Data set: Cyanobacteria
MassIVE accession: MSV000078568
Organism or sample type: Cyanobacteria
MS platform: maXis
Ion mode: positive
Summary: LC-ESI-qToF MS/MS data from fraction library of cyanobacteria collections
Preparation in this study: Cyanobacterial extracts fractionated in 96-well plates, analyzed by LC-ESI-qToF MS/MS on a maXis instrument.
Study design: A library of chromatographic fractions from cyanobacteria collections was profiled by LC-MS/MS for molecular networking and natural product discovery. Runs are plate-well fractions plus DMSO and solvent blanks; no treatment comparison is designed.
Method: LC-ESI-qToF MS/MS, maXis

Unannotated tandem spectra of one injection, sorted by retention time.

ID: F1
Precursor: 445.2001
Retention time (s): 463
"m/z","height"
"427.203","1000"
"428.207","319"
"429.205","99"
"405.225","78"
"443.199","57"
"285.194","50"
"443.339","47"
"314.086","46"
"381.353","45"
"374.173","44"
"422.037","44"
"425.224","42"
"293.211","41"
"432.215","38"
"380.269","37"
"412.864","36"
"188.061","35"
"414.167","35"

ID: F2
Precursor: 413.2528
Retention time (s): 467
"m/z","height"
"195.088","1000"
"381.329","813"
"133.104","787"
"405.224","733"
"141.131","707"
"244.141","693"
"281.249","653"
"371.867","653"
"394.858","653"
"146.104","640"
"394.194","640"
"232.142","627"
"339.216","627"
"371.168","627"
"381.247","627"
"411.265","613"
"186.128","587"
"220.931","587"

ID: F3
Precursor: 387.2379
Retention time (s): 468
"m/z","height"
"299.162","1000"
"217.119","388"
"258.157","359"
"300.166","265"
"369.243","172"
"298.153","133"
"219.128","123"
"287.167","120"
"259.167","102"
"385.288","100"
"301.212","90"
"218.124","89"
"377.298","85"
"330.342","83"
"361.119","78"
"366.201","78"
"370.240","78"
"385.238","78"

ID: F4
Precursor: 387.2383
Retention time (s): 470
"m/z","height"
"299.162","1000"
"258.160","221"
"300.165","213"
"385.234","159"
"217.119","151"
"369.242","132"
"169.101","97"
"218.124","94"
"271.164","89"
"273.156","83"
"287.159","82"
"385.308","77"
"316.166","75"
"257.146","74"
"349.257","74"
"261.164","67"
"151.080","65"
"127.078","60"

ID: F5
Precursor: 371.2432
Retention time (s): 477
"m/z","height"
"369.240","1000"
"109.100","70"
"256.910","52"
"121.101","51"
"223.110","48"
"161.099","47"
"183.121","47"
"187.009","47"
"155.088","46"
"269.002","46"
"136.977","45"
"356.208","45"
"355.266","43"
"134.084","42"
"99.073","41"
"322.915","41"
"331.885","41"
"107.049","40"

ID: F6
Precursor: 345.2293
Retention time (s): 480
"m/z","height"
"187.110","1000"
"203.152","802"
"343.233","667"
"169.100","651"
"301.220","580"
"198.057","540"
"147.119","492"
"135.097","460"
"275.129","437"
"156.091","429"
"265.201","429"
"233.153","421"
"123.120","413"
"92.059","405"
"143.091","405"
"159.114","389"
"217.154","373"
"129.069","365"

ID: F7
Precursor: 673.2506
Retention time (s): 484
"m/z","height"
"345.241","1000"
"653.741","845"
"309.202","789"
"473.287","775"
"491.903","775"
"399.150","746"
"349.182","733"
"625.028","718"
"548.331","690"
"443.201","662"
"469.925","662"
"572.419","648"
"547.335","620"
"226.960","606"
"339.140","606"
"627.339","606"
"303.108","592"
"341.137","592"

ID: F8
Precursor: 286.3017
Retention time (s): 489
"m/z","height"
"284.297","1000"
"284.252","482"
"187.039","454"
"244.185","454"
"128.105","444"
"112.119","417"
"237.903","417"
"163.152","408"
"273.170","408"
"284.329","408"
"209.073","398"
"247.959","398"
"73.026","389"
"271.072","370"
"269.309","361"
"259.074","352"
"115.070","342"
"170.966","333"

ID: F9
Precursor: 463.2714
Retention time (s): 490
"m/z","height"
"422.835","1000"
"242.281","926"
"355.266","926"
"463.275","907"
"133.099","852"
"461.340","833"
"337.237","815"
"461.179","815"
"238.207","796"
"291.215","796"
"355.218","796"
"373.173","796"
"186.096","778"
"254.149","778"
"173.077","741"
"159.079","722"
"460.200","722"
"381.979","704"

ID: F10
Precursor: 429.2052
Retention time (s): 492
"m/z","height"
"226.951","1000"
"105.085","524"
"122.102","500"
"427.245","476"
"147.061","452"
"427.300","421"
"129.053","405"
"415.250","405"
"325.183","397"
"109.028","389"
"410.203","389"
"123.040","381"
"241.106","373"
"362.266","373"
"385.182","365"
"179.138","357"
"152.937","349"
"158.967","349"

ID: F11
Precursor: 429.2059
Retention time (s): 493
"m/z","height"
"226.949","1000"
"427.231","614"
"186.132","492"
"361.168","467"
"427.310","451"
"310.701","443"
"212.126","426"
"393.176","410"
"399.209","410"
"365.196","402"
"383.212","402"
"426.349","393"
"427.122","393"
"115.036","385"
"232.094","385"
"316.842","377"
"201.025","369"
"216.953","369"

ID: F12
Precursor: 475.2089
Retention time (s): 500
"m/z","height"
"339.135","1000"
"428.210","644"
"340.137","267"
"429.211","172"
"270.980","155"
"265.077","137"
"341.145","118"
"365.181","117"
"460.195","115"
"473.338","98"
"473.190","96"
"473.484","95"
"445.235","93"
"130.158","84"
"339.667","84"
"431.204","84"
"410.824","83"
"257.070","81"

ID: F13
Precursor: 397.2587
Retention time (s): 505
"m/z","height"
"395.254","1000"
"325.287","163"
"335.786","126"
"357.202","124"
"145.105","110"
"339.205","104"
"249.041","99"
"394.243","99"
"189.179","97"
"381.259","92"
"350.208","89"
"70.922","87"
"287.939","85"
"331.193","81"
"203.102","80"
"217.102","80"
"239.092","80"
"328.929","80"

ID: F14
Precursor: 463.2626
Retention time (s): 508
"m/z","height"
"461.205","1000"
"356.115","881"
"421.346","866"
"363.172","791"
"273.188","776"
"453.292","731"
"266.920","717"
"213.019","702"
"242.285","686"
"456.169","657"
"351.223","627"
"424.219","627"
"461.259","612"
"143.067","597"
"389.220","597"
"198.138","582"
"251.869","567"
"257.932","567"

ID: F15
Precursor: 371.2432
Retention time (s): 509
"m/z","height"
"369.240","1000"
"369.293","447"
"369.354","335"
"203.183","317"
"306.893","317"
"227.130","312"
"251.188","306"
"177.085","288"
"331.230","288"
"233.123","282"
"327.242","282"
"338.147","282"
"182.078","276"
"189.168","270"
"323.258","270"
"185.209","264"
"222.933","259"
"270.924","259"

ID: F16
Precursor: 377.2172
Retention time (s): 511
"m/z","height"
"156.139","1000"
"157.142","214"
"375.230","68"
"358.224","64"
"363.187","60"
"156.171","56"
"159.152","55"
"357.099","54"
"349.111","49"
"305.163","46"
"68.055","45"
"224.087","43"
"203.181","42"
"191.111","38"
"334.035","36"

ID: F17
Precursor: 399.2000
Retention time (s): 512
"m/z","height"
"156.138","1000"
"243.073","707"

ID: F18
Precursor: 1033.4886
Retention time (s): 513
"m/z","height"
"399.212","1000"
"657.294","503"
"658.299","271"
"400.213","129"
"401.213","119"
"430.906","101"
"415.195","94"
"355.262","69"
"331.156","61"
"499.376","61"
"356.069","59"
"634.466","58"
"165.015","56"
"362.925","56"
"656.475","56"
"226.955","55"
"657.200","54"
"702.864","54"

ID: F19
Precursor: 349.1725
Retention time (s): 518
"m/z","height"
"347.255","1000"
"347.186","451"
"283.087","315"
"133.102","272"
"285.224","266"
"151.097","245"
"281.906","245"
"326.146","245"
"347.084","234"
"95.081","223"
"213.165","223"
"333.301","217"
"303.899","201"
"161.137","196"
"207.104","196"
"190.122","190"
"303.232","190"
"301.221","185"

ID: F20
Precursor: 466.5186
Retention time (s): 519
"m/z","height"
"242.283","1000"
"402.900","557"
"429.371","536"
"463.767","536"
"200.098","515"
"207.101","505"
"399.114","505"
"235.139","495"
"226.953","474"
"240.902","474"
"283.261","474"
"173.046","464"
"299.212","454"
"423.240","454"
"464.306","454"
"421.337","443"
"107.082","433"
"123.118","433"

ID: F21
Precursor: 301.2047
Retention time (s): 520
"m/z","height"
"299.215","1000"
"241.193","916"
"299.153","814"
"157.130","780"
"174.100","746"
"280.876","746"
"283.174","746"
"119.019","729"
"297.978","712"
"298.211","712"
"220.931","695"
"203.105","644"
"218.869","644"
"258.277","644"
"281.248","627"
"298.040","627"
"298.872","627"
"147.114","593"

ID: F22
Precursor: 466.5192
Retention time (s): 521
"m/z","height"
"243.286","1000"
"464.273","868"
"464.304","757"
"463.763","637"
"242.291","555"
"375.129","515"
"214.262","495"
"335.681","475"
"247.182","465"
"109.101","444"
"389.381","434"
"463.295","434"
"192.942","424"
"321.197","424"
"326.368","424"
"430.915","424"
"235.137","414"
"303.233","414"

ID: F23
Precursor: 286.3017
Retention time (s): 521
"m/z","height"
"145.101","1000"
"284.295","732"
"243.240","581"
"246.157","547"
"143.089","523"
"117.068","512"
"203.187","512"
"258.018","488"
"230.200","465"
"189.163","454"
"161.134","430"
"257.223","419"
"153.065","407"
"215.175","395"
"220.932","384"

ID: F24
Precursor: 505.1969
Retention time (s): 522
"m/z","height"
"355.110","1000"
"444.184","833"
"445.187","374"
"356.117","368"
"446.183","245"
"503.282","225"
"437.233","152"
"428.221","117"
"295.226","115"
"476.175","110"
"496.305","110"
"495.369","95"
"205.161","92"
"229.859","92"
"357.118","92"
"461.334","92"
"502.370","92"
"343.135","86"

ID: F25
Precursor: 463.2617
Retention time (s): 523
"m/z","height"
"389.209","1000"
"325.065","967"
"219.148","852"
"345.184","803"
"123.996","737"
"242.286","737"
"227.136","721"
"285.816","721"
"455.337","721"
"460.217","705"
"434.346","688"
"461.208","688"
"172.092","672"
"321.240","656"
"362.926","656"
"377.001","606"
"461.256","606"
"249.189","574"

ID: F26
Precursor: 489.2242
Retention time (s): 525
"m/z","height"
"339.137","1000"
"428.214","278"
"340.138","238"
"487.338","146"
"418.272","89"
"429.213","85"
"342.152","82"
"226.956","80"
"442.188","74"
"341.145","73"
"354.045","73"
"487.294","73"
"268.138","68"
"486.787","68"
"321.212","66"
"330.144","62"
"486.726","62"
"487.384","62"

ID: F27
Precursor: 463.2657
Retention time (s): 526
"m/z","height"
"316.206","1000"
"393.216","836"
"154.967","819"
"181.960","771"
"242.287","738"
"296.071","738"
"390.214","738"
"153.060","672"
"461.289","656"
"453.869","623"
"325.248","606"
"243.942","590"

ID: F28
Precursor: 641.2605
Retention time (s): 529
"m/z","height"
"639.409","1000"
"226.951","339"
"639.273","238"
"569.311","217"
"404.156","173"
"510.315","161"
"638.356","161"
"638.399","161"
"345.813","158"
"287.255","155"
"382.847","149"
"428.201","146"
"529.308","137"
"210.064","134"
"349.960","134"
"176.075","131"
"620.797","131"
"418.887","128"

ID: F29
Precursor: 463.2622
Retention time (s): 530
"m/z","height"
"387.201","1000"
"183.135","916"
"423.158","899"
"362.187","849"
"285.248","816"
"385.234","816"
"429.103","816"
"461.262","816"
"157.138","800"
"294.184","766"
"461.192","766"
"254.955","750"
"279.343","750"
"356.111","733"
"379.269","733"
"189.116","717"
"223.171","717"
"327.939","683"

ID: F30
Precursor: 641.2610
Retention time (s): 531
"m/z","height"
"639.410","1000"
"639.264","557"
"355.109","288"
"570.325","288"
"428.221","243"
"236.098","230"
"337.162","230"
"148.037","226"
"637.384","226"
"205.169","221"
"133.074","217"
"369.270","212"
"507.145","212"
"620.196","195"
"474.231","190"
"378.912","186"
"301.250","181"
"356.111","181"

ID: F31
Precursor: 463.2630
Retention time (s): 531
"m/z","height"
"226.951","1000"
"288.926","912"
"213.107","859"
"362.747","859"
"395.092","824"
"298.675","807"
"356.118","790"
"285.143","754"
"129.990","737"
"280.181","737"
"394.313","737"
"460.323","737"
"327.949","702"
"400.172","684"
"265.955","614"
"332.110","614"
"445.819","614"
"393.208","561"

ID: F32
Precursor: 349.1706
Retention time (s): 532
"m/z","height"
"347.256","1000"
"347.180","841"
"119.051","805"
"151.094","780"
"129.071","598"
"238.084","598"
"347.121","598"
"335.287","573"
"318.687","561"
"191.149","549"
"287.227","549"
"199.148","537"
"203.139","488"
"160.133","463"
"347.080","463"
"59.887","451"
"209.151","451"
"263.162","451"

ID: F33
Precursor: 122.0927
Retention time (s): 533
"m/z","height"
"106.066","1000"
"107.073","930"
"120.083","270"
"110.842","249"
"72.876","243"
"57.005","238"
"84.044","227"
"105.073","216"
"105.952","195"

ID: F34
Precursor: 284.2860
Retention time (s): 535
"m/z","height"
"98.109","1000"
"159.119","682"
"178.800","670"
"240.266","612"
"100.080","600"
"191.188","600"
"197.130","576"
"199.159","541"
"107.087","529"
"161.131","529"
"186.188","529"
"187.139","506"
"215.177","506"
"155.140","494"
"195.213","459"
"217.073","459"
"255.161","459"
"123.120","435"

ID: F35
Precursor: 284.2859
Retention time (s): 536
"m/z","height"
"282.282","1000"
"102.091","808"
"265.249","783"
"105.069","744"
"242.235","654"
"193.163","641"
"264.277","616"
"151.153","603"
"174.896","603"
"197.125","603"
"189.162","590"
"260.083","590"
"175.906","577"
"282.136","564"
"246.163","551"
"115.876","539"
"172.165","539"
"204.042","539"

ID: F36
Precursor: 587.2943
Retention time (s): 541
"m/z","height"
"339.136","1000"
"340.138","283"
"428.211","123"
"151.072","87"
"413.189","68"
"429.213","57"
"424.199","49"
"271.169","40"
"166.095","39"
"377.170","38"
"108.054","36"

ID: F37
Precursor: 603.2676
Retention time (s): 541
"m/z","height"
"355.110","1000"
"444.190","465"
"356.113","404"
"445.188","186"
"167.045","110"
"358.110","99"
"393.142","89"
"446.184","88"
"357.110","84"
"228.963","78"
"203.175","73"
"314.858","71"
"356.212","63"
"173.090","58"
"384.241","54"
"451.315","54"
"355.735","52"
"601.361","52"

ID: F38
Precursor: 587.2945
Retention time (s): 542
"m/z","height"
"339.137","1000"
"428.211","233"
"340.141","220"
"429.216","77"
"151.074","59"
"413.191","34"
"319.130","30"

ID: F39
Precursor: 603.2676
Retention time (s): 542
"m/z","height"
"355.108","1000"
"356.114","314"
"444.186","305"
"446.187","71"
"445.194","67"
"601.370","58"
"357.116","54"
"358.114","54"
"158.963","34"
"581.794","34"
"235.136","33"
"262.916","33"
"173.080","32"
"222.152","31"
"251.150","31"
"552.299","30"

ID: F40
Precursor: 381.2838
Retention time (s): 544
"m/z","height"
"109.102","1000"
"127.113","287"
"301.140","277"
"152.153","273"
"216.118","254"
"243.112","249"
"244.906","240"
"379.182","216"
"379.284","216"
"150.059","211"
"182.021","211"
"323.226","211"
"213.138","202"
"295.198","202"
"128.118","193"
"297.281","193"
"157.015","188"
"351.879","188"

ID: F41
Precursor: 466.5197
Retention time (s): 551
"m/z","height"
"463.784","1000"
"464.277","959"
"464.315","618"
"463.274","577"
"351.040","567"
"198.957","546"
"269.155","546"
"270.316","526"
"311.274","526"
"242.283","474"
"283.178","433"
"214.253","423"
"350.850","423"
"314.965","412"
"448.142","392"
"463.309","392"
"226.941","371"
"395.203","361"

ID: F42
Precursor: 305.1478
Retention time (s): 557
"m/z","height"
"303.230","1000"
"303.138","286"
"303.105","244"
"187.047","192"
"123.120","188"
"285.160","188"
"249.902","185"
"250.901","185"
"223.944","153"
"303.011","153"
"303.167","150"
"263.898","143"
"257.044","139"
"219.213","132"
"289.214","129"

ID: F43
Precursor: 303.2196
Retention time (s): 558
"m/z","height"
"301.128","1000"
"301.176","484"
"281.061","346"
"255.149","277"
"301.053","258"
"301.212","239"
"285.184","220"

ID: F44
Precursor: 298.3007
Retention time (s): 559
"m/z","height"
"256.264","1000"
"257.267","251"
"96.089","65"
"254.276","62"
"256.738","62"
"63.936","57"
"217.188","55"
"252.872","55"
"279.239","55"
"184.888","49"
"147.119","48"
"98.099","45"
"256.113","44"
"258.264","40"

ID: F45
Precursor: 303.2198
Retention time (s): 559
"m/z","height"
"301.128","1000"
"208.099","173"
"243.147","173"
"259.279","157"
"285.214","154"
"246.126","150"
"301.182","150"
"147.114","147"
"221.106","147"
"129.988","141"
"149.020","141"
"165.017","141"
"286.236","134"
"194.910","127"
"283.177","127"
"255.105","124"
"300.826","124"
"195.146","121"

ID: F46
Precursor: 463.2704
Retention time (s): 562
"m/z","height"
"373.215","1000"
"461.276","1000"
"247.210","915"
"453.284","830"
"459.137","808"
"331.251","766"
"377.229","766"

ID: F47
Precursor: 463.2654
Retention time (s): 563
"m/z","height"
"385.233","1000"
"460.796","866"
"226.954","791"
"438.700","776"
"184.000","716"
"158.961","702"
"158.019","672"
"405.164","672"
"430.369","672"
"461.291","657"
"240.167","642"
"246.113","612"
"461.191","597"
"159.969","582"
"395.920","582"
"170.838","567"
"186.085","567"
"286.233","567"

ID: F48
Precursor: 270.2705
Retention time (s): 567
"m/z","height"
"106.085","1000"
"165.015","894"
"226.243","851"
"268.206","851"
"193.100","766"

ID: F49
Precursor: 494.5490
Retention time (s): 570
"m/z","height"
"492.547","1000"
"226.953","926"
"492.298","553"
"491.315","379"
"463.278","373"
"103.041","366"
"343.188","366"
"211.086","360"
"455.145","348"
"289.181","335"
"472.810","329"
"316.141","323"
"288.917","317"
"312.873","311"
"371.245","304"
"459.942","298"
"460.130","286"
"424.915","280"

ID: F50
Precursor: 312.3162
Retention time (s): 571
"m/z","height"
"286.910","1000"
"310.308","986"
"244.754","712"
"256.129","712"
"310.136","698"
"290.101","685"
"155.143","657"
"269.250","644"
"135.046","603"
"239.080","603"
"202.934","589"
"158.961","575"
"310.214","575"
"235.160","562"
"107.969","534"
"243.938","507"
"227.938","479"

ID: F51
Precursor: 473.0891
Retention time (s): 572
"m/z","height"
"471.106","1000"
"116.052","216"
"172.116","203"
"470.295","117"
"286.032","77"
"287.882","74"
"288.229","61"
"199.122","60"
"312.197","52"
"226.947","51"
"283.197","51"
"441.220","51"
"459.271","51"
"200.955","50"
"147.111","49"
"395.153","49"
"396.163","49"
"195.113","48"

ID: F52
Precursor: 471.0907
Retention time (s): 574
"m/z","height"
"172.115","1000"
"469.291","430"
"468.534","327"
"469.532","299"
"336.936","264"
"467.532","246"
"395.170","236"
"468.245","211"
"221.138","183"
"288.030","183"
"468.294","183"
"240.185","180"
"406.337","169"
"468.768","162"
"129.967","155"
"226.953","151"
"265.956","151"
"268.019","148"

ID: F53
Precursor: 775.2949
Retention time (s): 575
"m/z","height"
"772.490","1000"
"226.950","975"
"670.244","748"
"771.482","706"
"773.489","639"
"655.228","530"
"498.900","513"
"636.851","504"
"638.754","462"
"658.603","445"
"389.137","420"
"431.980","420"
"294.941","412"
"350.204","412"
"360.227","403"
"362.337","403"
"326.274","395"
"215.066","387"

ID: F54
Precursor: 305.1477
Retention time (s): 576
"m/z","height"
"91.053","1000"
"149.095","976"
"107.083","741"
"261.218","679"
"109.103","654"
"151.148","654"
"220.216","654"
"173.135","630"
"302.173","568"
"145.100","555"
"169.118","555"
"223.170","543"
"177.167","531"
"113.095","519"
"152.050","506"
"303.097","506"
"303.198","481"
"163.111","457"

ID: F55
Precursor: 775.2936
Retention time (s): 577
"m/z","height"
"771.489","1000"
"226.953","444"
"772.485","439"
"671.249","390"
"773.470","374"
"670.239","358"
"498.897","326"
"742.555","300"
"430.869","283"
"523.181","278"
"323.957","267"
"500.957","267"
"371.809","262"
"478.684","251"
"651.366","251"
"106.073","246"
"278.903","246"
"191.078","241"

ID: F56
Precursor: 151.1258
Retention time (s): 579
"m/z","height"
"135.104","1000"
"151.127","506"
"134.093","483"
"121.091","472"
"107.073","428"
"110.011","294"
"120.083","267"
"137.110","256"
"126.970","211"
"136.105","211"
"132.077","200"

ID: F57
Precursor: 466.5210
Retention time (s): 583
"m/z","height"
"463.282","1000"
"464.311","924"
"463.782","618"
"265.961","555"
"464.781","500"
"432.817","382"
"464.985","382"
"226.954","361"
"275.993","347"
"146.109","340"
"349.111","340"
"270.306","299"
"291.286","299"
"437.234","299"
"172.092","292"
"177.141","292"
"299.271","292"
"288.122","285"

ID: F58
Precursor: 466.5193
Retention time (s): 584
"m/z","height"
"463.281","1000"
"463.777","893"
"226.952","591"
"330.911","528"
"265.965","522"
"393.776","428"
"171.072","346"
"211.092","333"
"279.000","333"
"193.022","289"
"341.210","283"
"255.900","270"
"242.274","258"
"382.940","251"
"464.191","245"
"397.128","239"
"241.882","233"
"212.985","226"

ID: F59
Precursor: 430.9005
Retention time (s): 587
"m/z","height"
"226.952","1000"
"158.964","246"
"429.312","202"
"228.963","175"
"146.981","129"
"363.266","129"
"429.252","109"
"165.050","105"
"172.120","101"
"115.038","99"
"429.214","97"
"374.273","93"
"379.260","93"
"171.077","91"
"361.134","89"
"164.974","87"
"227.958","87"
"362.929","87"

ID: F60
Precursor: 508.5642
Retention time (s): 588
"m/z","height"
"437.231","1000"
"166.092","986"
"382.149","847"
"155.180","736"
"506.522","708"
"506.564","708"
"155.071","694"
"373.222","680"
"288.916","666"
"362.220","639"
"326.335","583"
"374.808","583"
"435.229","583"
"439.241","583"
"440.151","583"
"303.142","569"
"335.753","569"
"409.243","569"
